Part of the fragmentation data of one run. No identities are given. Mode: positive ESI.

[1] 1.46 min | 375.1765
# TALL, > 33 %
83.9969 102.0118 116.0307 166.0553 181.0324 183.0857 212.0670 216.0985 217.0585 294.1280

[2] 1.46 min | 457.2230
# TALL, > 33 %
118.0460 183.0839 229.0956
# MEDIUM, 8–33 %
83.9963 180.0480 184.0875 211.0834 230.0979
# SHORT, ≤ 8 %
72.0299 155.0859

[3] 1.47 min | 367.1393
# TALL, > 33 %
144.0456 146.0255 156.0479 188.0425 229.0753
# MEDIUM, 8–33 %
130.0281 218.0427 258.0927 276.1046 332.1005

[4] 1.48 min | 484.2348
# TALL, > 33 %
116.0299 129.0643 227.0802 240.1131 369.1659
# MEDIUM, 8–33 %
195.0858 222.0991 286.1222 351.1537 484.2347

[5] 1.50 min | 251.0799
# TALL, > 33 %
110.0299 156.0437
# MEDIUM, 8–33 %
86.0498 98.0167 126.0153 132.9237 143.0831 150.9361 158.0258 251.0800

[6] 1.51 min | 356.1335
# TALL, > 33 %
83.9970 116.0304 167.0504
# MEDIUM, 8–33 %
70.0141 102.0119 129.0298 183.0838 195.0501 213.0616 227.0801

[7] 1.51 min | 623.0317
# TALL, > 33 %
540.0035 623.0324
# MEDIUM, 8–33 %
393.9608 413.9702 415.9633 455.9813 475.9864 477.9838 541.0073 558.0156

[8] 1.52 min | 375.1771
# TALL, > 33 %
83.9965 86.0496 102.0120 116.0304 181.0315 182.0152 183.0845 212.0658 216.0987 217.0579

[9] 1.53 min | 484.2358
# TALL, > 33 %
116.0309 129.0644 227.0797 240.1132 351.1520 369.1657
# MEDIUM, 8–33 %
222.1004 286.1239 323.1563 484.2364

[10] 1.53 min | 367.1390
# TALL, > 33 %
144.0462 146.0249 156.0473 188.0424
# MEDIUM, 8–33 %
130.0274 132.0447 168.0495 183.0620 229.0741 332.1018

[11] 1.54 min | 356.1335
# TALL, > 33 %
83.9970 116.0304 167.0508
# MEDIUM, 8–33 %
70.0138 102.0119 129.0289 195.0494 213.0624 227.0791
# SHORT, ≤ 8 %
130.0124

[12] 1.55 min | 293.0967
# TALL, > 33 %
136.0395 165.0244
# MEDIUM, 8–33 %
83.9965 119.0093 123.0058 147.0100 182.0526
# SHORT, ≤ 8 %
91.0088 137.0423 202.0591

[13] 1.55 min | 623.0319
# TALL, > 33 %
540.0035 623.0316
# MEDIUM, 8–33 %
393.9596 413.9694 415.9640 455.9810 475.9888 477.9840 541.0054 558.0141

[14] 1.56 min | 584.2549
# TALL, > 33 %
116.0301
# MEDIUM, 8–33 %
195.0495 213.0619 241.0608 356.1331
# SHORT, ≤ 8 %
117.0332 167.0504 180.0469 183.0840 293.0954

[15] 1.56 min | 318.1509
# TALL, > 33 %
86.0495 159.0438
# MEDIUM, 8–33 %
83.9971 113.0307 132.0650 141.0309 142.0149 149.0247 150.0265 183.0846

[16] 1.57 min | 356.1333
# TALL, > 33 %
83.9968 116.0304
# MEDIUM, 8–33 %
70.0136 102.0116 167.0503 195.0499 213.0622 227.0802
# SHORT, ≤ 8 %
129.0284 183.0842

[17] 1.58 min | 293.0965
# TALL, > 33 %
136.0392 165.0233
# MEDIUM, 8–33 %
83.9976 119.0094 123.0053 137.0426 182.0528
# SHORT, ≤ 8 %
147.0089 150.9357 202.0604

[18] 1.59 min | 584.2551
# TALL, > 33 %
116.0305
# MEDIUM, 8–33 %
167.0504 195.0489 213.0621 241.0594 356.1334
# SHORT, ≤ 8 %
117.0347 182.0524 227.0798 247.0862

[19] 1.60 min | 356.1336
# TALL, > 33 %
83.9971 116.0302
# MEDIUM, 8–33 %
70.0137 102.0117 167.0510 195.0497 213.0628 227.0791
# SHORT, ≤ 8 %
117.0335 141.0662

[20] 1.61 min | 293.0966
# TALL, > 33 %
136.0394 165.0232
# MEDIUM, 8–33 %
83.9973 119.0093 123.0052 137.0423 147.0103 182.0514
# SHORT, ≤ 8 %
91.0094 202.0601

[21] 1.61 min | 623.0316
# TALL, > 33 %
540.0037 623.0320
# MEDIUM, 8–33 %
393.9603 413.9691 415.9648 455.9801 475.9877 477.9850 541.0063 558.0145

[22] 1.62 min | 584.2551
# TALL, > 33 %
116.0305
# MEDIUM, 8–33 %
195.0488 213.0627 241.0611 356.1333
# SHORT, ≤ 8 %
117.0331 167.0518 182.0517 227.0779 293.0977

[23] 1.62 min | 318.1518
# TALL, > 33 %
159.0441
# MEDIUM, 8–33 %
83.9971 84.0330 86.0495 113.0305 132.0652 141.0301 142.0153 150.0269 183.0843

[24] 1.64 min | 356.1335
# TALL, > 33 %
83.9970 116.0303
# MEDIUM, 8–33 %
70.0141 102.0119 167.0506 195.0493 213.0625 227.0796
# SHORT, ≤ 8 %
117.0333 129.0280

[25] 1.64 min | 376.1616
# TALL, > 33 %
83.9968 102.0117 182.0163 217.0577
# MEDIUM, 8–33 %
86.0495 116.0302 132.0645 181.0317 197.1018 243.1130

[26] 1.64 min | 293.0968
# TALL, > 33 %
136.0393
# MEDIUM, 8–33 %
83.9970 119.0089 123.0054 137.0423 165.0237 182.0531
# SHORT, ≤ 8 %
120.0418 147.0099 247.0870

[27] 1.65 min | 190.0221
# TALL, > 33 %
162.0230
# MEDIUM, 8–33 %
116.0091 144.0095 163.0269
# SHORT, ≤ 8 %
88.9924 134.0229 139.0511 145.0406

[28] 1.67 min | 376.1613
# TALL, > 33 %
83.9972 102.0117 217.0577
# MEDIUM, 8–33 %
86.0495 132.0652 181.0316 182.0166 197.1019 199.0458 243.1128

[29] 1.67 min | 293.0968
# TALL, > 33 %
136.0396 165.0234
# MEDIUM, 8–33 %
83.9973 119.0089 120.0416 123.0054 137.0426 147.0095 182.0529
# SHORT, ≤ 8 %
247.0859

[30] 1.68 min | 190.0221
# TALL, > 33 %
162.0231
# MEDIUM, 8–33 %
116.0094 144.0098 163.0264
# SHORT, ≤ 8 %
88.9929 117.0134 134.0226 190.0212

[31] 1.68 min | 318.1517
# TALL, > 33 %
86.0491 159.0443
# MEDIUM, 8–33 %
83.9966 130.0120 132.0645 141.0320 142.0149 150.0271 183.0842 203.1138

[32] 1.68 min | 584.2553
# TALL, > 33 %
116.0304
# MEDIUM, 8–33 %
167.0500 182.0517 195.0512 213.0616 241.0607 247.0865 356.1348
# SHORT, ≤ 8 %
117.0338 180.0489

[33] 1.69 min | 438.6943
# TALL, > 33 %
83.9971 86.0496 102.0127 147.0779 245.0573 262.1200 372.1784 373.1598
# MEDIUM, 8–33 %
129.0637 181.0322

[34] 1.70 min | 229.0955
# TALL, > 33 %
83.9970 183.0840
# MEDIUM, 8–33 %
72.0299 86.0489 138.0558 155.0851
# SHORT, ≤ 8 %
84.9974 99.0480 118.0470 141.0664

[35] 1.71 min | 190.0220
# TALL, > 33 %
162.0231
# MEDIUM, 8–33 %
116.0094 144.0096 163.0262
# SHORT, ≤ 8 %
88.9926 134.0234

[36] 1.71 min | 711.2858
# TALL, > 33 %
116.0304 356.1345
# MEDIUM, 8–33 %
213.0628 241.0604 357.1371
# SHORT, ≤ 8 %
117.0337 195.0502 227.0811 312.1396 417.2253

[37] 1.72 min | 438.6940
# TALL, > 33 %
102.0120 129.0629 147.0782 181.0314 217.0575 227.0441 245.0550 262.1206 373.1620
# MEDIUM, 8–33 %
372.1775

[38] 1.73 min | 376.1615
# TALL, > 33 %
83.9971 102.0118 217.0580
# MEDIUM, 8–33 %
86.0497 132.0654 154.0167 182.0158 197.1014 199.0453 243.1134

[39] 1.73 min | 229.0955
# TALL, > 33 %
72.0302 83.9969 183.0840
# MEDIUM, 8–33 %
86.0498 138.0544 155.0842
# SHORT, ≤ 8 %
116.0335 118.0479 169.0665 184.0859

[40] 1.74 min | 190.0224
# TALL, > 33 %
162.0231
# MEDIUM, 8–33 %
116.0093 144.0091 163.0255
# SHORT, ≤ 8 %
88.9924 117.0124 134.0229 139.0519 145.0133

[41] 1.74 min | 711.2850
# TALL, > 33 %
116.0302 356.1333
# MEDIUM, 8–33 %
213.0626 241.0604 357.1396
# SHORT, ≤ 8 %
117.0329 195.0493 227.0803 312.1427 417.2226

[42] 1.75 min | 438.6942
# TALL, > 33 %
83.9972 102.0121 129.0644 147.0798 217.0574 227.0432 245.0565 262.1213 373.1606 390.1870

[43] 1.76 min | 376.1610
# TALL, > 33 %
83.9970 102.0122 217.0577
# MEDIUM, 8–33 %
86.0497 132.0652 182.0162 197.1013 199.0449 243.1125 245.0555

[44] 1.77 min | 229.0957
# TALL, > 33 %
72.0298 83.9968 138.0555 183.0843
# MEDIUM, 8–33 %
86.0488 113.0684 127.0128 141.0664 155.0835 175.9920

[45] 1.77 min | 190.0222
# TALL, > 33 %
162.0231
# MEDIUM, 8–33 %
116.0091 144.0091 163.0275
# SHORT, ≤ 8 %
88.9930 134.0236

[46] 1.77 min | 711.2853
# TALL, > 33 %
116.0304
# MEDIUM, 8–33 %
213.0619 241.0602 356.1330
# SHORT, ≤ 8 %
117.0340 195.0501 312.1395 338.1209 357.1385 417.2264

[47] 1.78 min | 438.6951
# TALL, > 33 %
83.9978 102.0114 181.0319 199.0464 227.0420 245.0576 262.1195 328.1008 373.1607 390.1884

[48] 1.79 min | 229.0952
# TALL, > 33 %
72.0303 83.9970 138.0558 183.0845
# MEDIUM, 8–33 %
86.0495 113.0667 116.0302 141.0660 155.0850
# SHORT, ≤ 8 %
127.0468

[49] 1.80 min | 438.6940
# TALL, > 33 %
83.9974 102.0119 130.0476 147.0793 181.0313 199.0462 227.0436 245.0556 262.1204 373.1620

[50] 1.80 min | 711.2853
# TALL, > 33 %
116.0307
# MEDIUM, 8–33 %
241.0605 356.1328
# SHORT, ≤ 8 %
117.0334 195.0489 213.0622 312.1406 338.1199 357.1368 417.2267

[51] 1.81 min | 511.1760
# TALL, > 33 %
167.0513 296.1091 413.1950
# MEDIUM, 8–33 %
139.0499 225.0640 227.0789 229.0948 250.0997 297.1107 414.1995

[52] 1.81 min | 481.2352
# TALL, > 33 %
110.0299 156.0441 213.0626
# MEDIUM, 8–33 %
157.0474 185.0637 248.0750 481.2373
# SHORT, ≤ 8 %
83.9972 212.0489 301.1039

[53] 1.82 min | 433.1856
# TALL, > 33 %
86.0502 102.0115 132.0655 145.0262 173.0258 187.0444 197.1009 243.1136 302.0814
# MEDIUM, 8–33 %
159.0435

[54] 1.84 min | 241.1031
# TALL, > 33 %
110.0288 156.0432
# MEDIUM, 8–33 %
83.9956 98.9314 111.0316 116.9449 128.0326 134.9592 143.0822 167.0504

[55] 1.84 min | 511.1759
# TALL, > 33 %
139.0510 167.0499 296.1071 413.1955
# MEDIUM, 8–33 %
199.0815 227.0787 229.0957 278.0938 297.1101 344.1683

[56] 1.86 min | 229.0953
# TALL, > 33 %
72.0302 83.9969 138.0548 183.0853
# MEDIUM, 8–33 %
84.9988 86.0503 104.9927 116.0304 141.0661 155.0835

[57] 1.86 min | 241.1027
# TALL, > 33 %
110.0304 156.0443
# MEDIUM, 8–33 %
82.0180 83.9967 86.0486 98.9319 139.0520 143.0831 169.1026 200.9888

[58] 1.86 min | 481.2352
# TALL, > 33 %
156.0441 213.0619
# MEDIUM, 8–33 %
110.0298 116.0306 167.0501 182.0356 185.0629 248.0753 481.2377
# SHORT, ≤ 8 %
281.0743

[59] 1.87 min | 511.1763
# TALL, > 33 %
139.0508 167.0498 296.1076 413.1955
# MEDIUM, 8–33 %
197.0669 225.0636 227.0786 229.0959 250.0952 297.1111

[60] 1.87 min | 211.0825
# TALL, > 33 %
149.0733
# MEDIUM, 8–33 %
150.0765 163.0926 191.0921 209.1009
# SHORT, ≤ 8 %
104.9956 110.0295 132.0629 134.0451 149.0282

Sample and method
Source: Photobacterium galatheae
Mass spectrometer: impact HD
Preparation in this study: Culture extracts by C18 SPE, resuspended in 80% methanol with amitriptyline standard; UltiMate 3000 UPLC, Kinetex C18 column (50x2.1 mm), Maxis Q-TOF, ESI positive, 5-100% acetonitrile gradient.
Extract: water
Medium: DSMZ medium 535
Strain: DSM 100496
Setting: growth temperature 30 C
Title: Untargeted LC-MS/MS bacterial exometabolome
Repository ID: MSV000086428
